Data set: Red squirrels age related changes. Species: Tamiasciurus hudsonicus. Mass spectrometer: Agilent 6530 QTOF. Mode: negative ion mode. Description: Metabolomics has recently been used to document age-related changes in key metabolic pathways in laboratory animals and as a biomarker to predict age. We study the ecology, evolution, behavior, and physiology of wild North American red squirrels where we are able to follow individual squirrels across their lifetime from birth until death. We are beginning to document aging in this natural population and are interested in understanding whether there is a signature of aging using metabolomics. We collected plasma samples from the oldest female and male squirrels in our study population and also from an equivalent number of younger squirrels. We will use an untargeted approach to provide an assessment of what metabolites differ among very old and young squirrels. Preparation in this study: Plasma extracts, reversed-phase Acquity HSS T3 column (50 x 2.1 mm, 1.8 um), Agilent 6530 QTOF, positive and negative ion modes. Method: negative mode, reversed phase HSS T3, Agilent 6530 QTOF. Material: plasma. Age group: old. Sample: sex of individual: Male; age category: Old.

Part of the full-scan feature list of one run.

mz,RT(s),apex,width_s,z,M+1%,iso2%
656.449,1311,2.2e3,3,-,-,-
504.295,1311,1.7e3,4,-,-,-
634.247,1312,8.3e3,6,1,45,17
599.344,1312,4.1e3,3,1,35,48
347.170,1312,3.9e3,2,1,33,-
419.302,1312,3.7e3,2,-,-,-
328.099,1312,3.7e3,5,-,-,-
526.315,1312,9.3e3,4,-,-,-
648.263,1312,9.2e3,5,1,46,17
243.196,1313,4.2e3,4,1,19,-
497.292,1313,3.6e3,3,-,-,-
946.618,1313,2.8e3,4,1,63,25
692.274,1313,2.3e3,6,-,-,-
477.283,1314,2.2e3,4,-,-,-
542.251,1314,8.3e3,4,1,27,-
949.535,1314,5.9e3,3,1,69,28
882.547,1314,3.5e3,5,1,50,20
860.403,1314,2.3e3,3,1,65,-
411.070,1315,1.0e4,4,1,27,6
574.190,1315,3.6e3,3,1,37,-
967.582,1315,3.4e3,4,1,63,20
532.222,1315,2.9e3,4,-,-,-
269.212,1315,2.9e3,7,-,-,-
693.186,1315,2.2e3,3,-,-,-
794.492,1315,2.0e3,4,-,-,-
663.316,1315,5.1e3,4,1,38,-
331.219,1315,3.0e3,4,-,-,-
237.186,1315,2.5e3,3,-,-,-
619.291,1315,2.0e3,8,-,-,-
298.398,1315,1.8e3,6,-,-,-
790.559,1316,8.9e3,3,1,45,-
617.476,1316,5.1e3,3,1,38,-
357.262,1316,4.5e3,4,1,30,-
433.218,1316,3.7e3,5,-,-,-
610.247,1316,2.9e3,5,1,45,26
450.263,1316,2.6e3,4,-,-,-
401.041,1316,2.4e3,4,-,-,-
427.205,1316,2.3e3,5,-,-,-
346.203,1316,1.7e3,3,-,-,-
271.227,1316,7.0e3,3,-,-,-
